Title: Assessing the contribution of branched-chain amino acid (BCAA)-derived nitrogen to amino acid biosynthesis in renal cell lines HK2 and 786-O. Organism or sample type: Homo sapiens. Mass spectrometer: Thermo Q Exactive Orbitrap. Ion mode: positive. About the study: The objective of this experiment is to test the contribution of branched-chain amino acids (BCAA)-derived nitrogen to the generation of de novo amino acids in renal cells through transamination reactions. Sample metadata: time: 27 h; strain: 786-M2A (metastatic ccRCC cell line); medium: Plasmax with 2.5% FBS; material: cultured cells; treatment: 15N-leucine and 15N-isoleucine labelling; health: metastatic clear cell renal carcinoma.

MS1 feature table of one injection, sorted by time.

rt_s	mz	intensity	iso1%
725	149.057	6.4e5	-
725	142.026	4.5e5	-
725	251.175	2.2e5	25
725	500.815	1.5e5	-
725	187.143	8.9e4	-
727	293.097	1.6e5	-
727	166.143	1.4e5	-
727	206.102	1.1e5	-
728	223.074	2.6e5	-
728	138.055	1.9e5	-
729	204.086	5.7e5	-
729	478.834	1.4e5	-
730	250.987	1.4e5	-
730	244.117	1.3e5	-
730	283.018	9.3e4	-
732	144.047	1.8e5	-
732	144.975	1.5e5	-
732	452.842	1.4e5	-
732	276.154	9.9e4	-
732	277.179	9.3e4	-
732	226.107	8.9e4	-
733	183.974	2.2e5	-
733	580.781	1.3e5	-
733	189.997	8.5e4	-
734	338.075	9.4e5	11
734	416.859	3.3e5	-
734	336.893	2.9e5	-
734	191.066	2.4e5	-
734	558.800	1.1e5	-
734	414.883	8.4e4	-
736	438.841	7.7e5	10
736	460.823	5.4e5	-
736	391.283	4.6e5	29
736	240.924	3.5e5	-
736	358.875	3.3e5	-
736	430.860	2.2e5	-
736	482.805	1.9e5	-
736	433.886	1.7e5	-
736	166.049	1.1e5	-
736	528.837	8.5e4	-
